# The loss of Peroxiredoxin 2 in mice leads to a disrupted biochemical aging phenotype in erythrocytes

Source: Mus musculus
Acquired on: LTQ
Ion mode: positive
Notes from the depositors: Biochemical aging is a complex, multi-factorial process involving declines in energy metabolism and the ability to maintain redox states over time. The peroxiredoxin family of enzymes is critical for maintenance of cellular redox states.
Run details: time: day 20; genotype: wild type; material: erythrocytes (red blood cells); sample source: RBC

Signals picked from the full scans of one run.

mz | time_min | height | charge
835.6 | 5.86 | 4.0e4 | -
374.1 | 5.86 | 3.8e4 | -
435.6 | 5.86 | 3.5e4 | -
867.4 | 5.86 | 2.7e4 | -
566.2 | 5.86 | 2.2e4 | -
285.3 | 5.86 | 2.1e4 | -
373.3 | 5.86 | 1.9e4 | -
646.4 | 5.86 | 1.8e4 | 1
645.4 | 5.86 | 1.8e4 | -
148.4 | 5.86 | 1.8e4 | -
403.3 | 5.86 | 1.7e4 | -
358.2 | 5.86 | 1.4e4 | -
554.5 | 5.86 | 1.3e4 | -
369.3 | 5.86 | 1.3e4 | -
902.9 | 5.86 | 1.2e4 | -
755.6 | 5.86 | 1.0e4 | -
869.5 | 5.86 | 1.0e4 | -
351.5 | 5.86 | 9.7e3 | -
821.9 | 5.86 | 9.7e3 | -
465.2 | 5.86 | 9.6e3 | -
233.1 | 5.86 | 9.4e3 | -
556.3 | 5.86 | 8.7e3 | -
141.2 | 5.86 | 8.6e3 | -
221.2 | 5.86 | 8.5e3 | -
524.2 | 5.86 | 8.2e3 | -
605.5 | 5.86 | 7.8e3 | -
105.0 | 5.86 | 7.3e3 | -
197.1 | 5.86 | 4.3e4 | -
675.3 | 5.86 | 3.3e4 | 1
623.8 | 5.86 | 2.5e4 | 1
826.7 | 5.86 | 1.6e4 | -
178.2 | 5.86 | 1.6e4 | -
515.5 | 5.86 | 1.3e4 | -
754.7 | 5.86 | 1.3e4 | -
714.5 | 5.86 | 1.3e4 | -
302.2 | 5.86 | 1.1e4 | -
859.5 | 5.86 | 1.0e4 | -
606.4 | 5.86 | 1.0e4 | -
886.5 | 5.86 | 7.9e3 | 1
679.5 | 5.86 | 7.4e3 | -
696.0 | 5.86 | 6.0e3 | -
510.3 | 5.87 | 3.2e4 | 1
171.2 | 5.87 | 3.0e4 | -
304.2 | 5.87 | 2.0e4 | -
572.4 | 5.87 | 1.0e4 | -
849.4 | 5.87 | 9.7e3 | 1
591.5 | 5.87 | 8.9e3 | -
438.1 | 5.87 | 8.3e3 | -
275.2 | 5.87 | 7.2e3 | -
702.1 | 5.87 | 6.8e3 | -
466.2 | 5.88 | 1.9e4 | -
579.4 | 5.88 | 1.7e4 | -
927.1 | 5.88 | 1.7e4 | -
536.0 | 5.88 | 1.3e4 | -
557.1 | 5.88 | 1.2e4 | -
298.4 | 5.88 | 1.2e4 | -
558.1 | 5.88 | 1.1e4 | -
860.4 | 5.88 | 1.1e4 | -
482.0 | 5.88 | 1.0e4 | -
252.2 | 5.88 | 7.7e3 | -
699.1 | 5.88 | 7.5e3 | -
875.8 | 5.88 | 6.1e3 | -
883.3 | 5.88 | 1.6e4 | -
506.2 | 5.88 | 7.2e3 | -
504.2 | 5.88 | 6.1e3 | -
449.4 | 5.89 | 6.1e4 | -
422.2 | 5.89 | 2.6e4 | -
645.7 | 5.89 | 8.7e3 | -
366.6 | 5.89 | 6.4e3 | -
825.0 | 5.90 | 3.8e4 | -
491.5 | 5.90 | 3.4e4 | -
404.6 | 5.90 | 3.4e4 | -
926.4 | 5.90 | 2.4e4 | 1
911.6 | 5.90 | 1.9e4 | -
848.4 | 5.90 | 1.6e4 | -
490.4 | 5.90 | 7.7e3 | -
524.7 | 5.90 | 6.9e3 | -
405.5 | 5.91 | 3.7e4 | -
503.5 | 5.91 | 2.5e4 | -
833.9 | 5.91 | 1.9e4 | -
492.0 | 5.91 | 1.9e4 | 1
827.5 | 5.91 | 1.2e4 | -
774.7 | 5.91 | 7.8e3 | -
802.2 | 5.91 | 2.8e4 | -
778.1 | 5.91 | 2.8e4 | 1
776.8 | 5.91 | 2.1e4 | 1
519.9 | 5.91 | 2.0e4 | -
133.1 | 5.91 | 1.7e4 | -
421.6 | 5.91 | 1.6e4 | -
569.4 | 5.91 | 9.7e3 | -
475.9 | 5.91 | 9.6e3 | -
882.8 | 5.91 | 9.6e3 | -
897.4 | 5.92 | 1.7e4 | -
876.5 | 5.92 | 1.4e4 | -
430.2 | 5.92 | 1.1e4 | -
276.2 | 5.92 | 8.3e3 | -
635.5 | 5.92 | 6.8e3 | -
885.3 | 5.92 | 6.2e3 | -
816.5 | 5.93 | 6.3e4 | -
387.5 | 5.93 | 4.6e4 | -
